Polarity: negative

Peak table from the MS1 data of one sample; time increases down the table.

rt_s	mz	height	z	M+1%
609	126.885	5.1e0	-	-
610	117.929	2.4e1	-	-
610	405.269	1.4e1	-	-
610	299.726	6.1e0	-	-
611	188.847	6.6e0	-	-
612	405.277	8.6e0	-	-
612	161.865	1.7e1	-	-
612	206.972	9.1e0	-	-
613	158.843	6.7e0	-	-
613	123.898	1.0e1	-	-
613	405.256	8.2e0	-	-
614	141.865	1.9e1	-	-
614	103.918	9.1e0	-	-
614	112.987	7.1e0	-	-
614	206.827	6.1e0	-	-
614	164.838	2.0e1	-	-
615	143.864	1.2e1	-	-
615	114.937	1.4e1	-	-
616	162.842	5.4e1	-	-
616	159.865	1.3e1	-	-
616	249.150	1.2e1	-	-
616	158.848	5.1e0	-	-
616	170.835	5.7e1	-	-
617	162.983	1.1e1	-	-
617	405.271	1.1e1	-	-
617	153.873	8.1e0	-	-
617	146.937	1.3e1	-	-
617	312.741	6.1e0	-	-
618	100.931	1.8e1	-	-
618	155.865	6.1e0	-	-
618	117.931	1.5e1	-	-
618	316.727	1.1e1	-	-
618	157.864	1.0e1	-	-
619	140.873	5.1e0	-	-
620	145.932	7.9e0	-	-
621	127.869	3.0e1	-	-
621	115.919	3.9e1	-	-
621	168.836	3.8e1	-	-
621	138.869	1.5e1	-	-
622	134.892	2.2e1	-	-
622	141.866	1.6e1	-	-
622	118.925	8.1e0	-	-
622	101.942	5.1e0	-	-
622	136.900	1.2e1	-	-
622	265.143	8.8e0	-	-
622	144.912	5.1e0	-	-
623	158.939	4.1e0	-	-
624	179.841	8.1e0	-	-
624	102.951	2.1e1	-	-
624	162.982	1.0e1	-	-
624	147.892	4.1e0	-	-
625	297.743	7.1e0	-	-
625	153.873	7.1e0	-	-
625	178.862	7.6e0	-	-
626	159.870	1.6e1	-	-
626	103.923	1.5e1	-	-
626	129.865	9.1e0	-	-
626	178.969	6.1e0	-	-
627	168.837	4.5e1	-	-
627	137.008	3.9e1	-	-
627	102.945	1.6e1	-	-
627	146.938	9.1e0	-	-
628	136.868	1.4e1	-	-
628	318.729	9.1e0	-	-
628	140.873	6.1e0	-	-
629	100.930	2.1e1	-	-
630	138.874	1.1e1	-	-
630	442.175	5.1e0	-	-
631	151.884	8.1e0	-	-
631	134.986	7.6e0	-	-
631	174.877	6.1e0	-	-
631	208.823	4.1e0	-	-
631	136.872	1.8e1	-	-
631	418.982	1.6e1	-	-
632	199.807	4.8e1	-	-
632	102.950	2.0e1	-	-
632	127.870	2.8e1	-	-
632	100.932	2.1e1	-	-
632	103.918	1.5e1	-	-
632	179.843	1.4e1	-	-
633	249.157	1.5e1	-	-
633	184.851	6.1e0	-	-
634	172.832	5.5e1	-	-
634	159.868	1.5e1	-	-
634	485.282	1.0e1	1	40
634	122.898	8.1e0	-	-
635	164.837	2.7e1	-	-
635	174.831	2.3e1	-	-
635	141.866	1.6e1	-	-
635	129.870	8.1e0	-	-
635	217.864	5.1e0	-	-
635	210.821	4.1e0	-	-
636	418.975	1.3e1	-	-
637	126.877	9.1e0	-	-
638	100.932	2.5e1	-	-
638	199.802	2.9e1	-	-
638	405.264	1.6e1	-	-
638	214.812	5.1e0	-	-
639	129.865	7.1e0	-	-
640	672.036	7.1e0	-	-
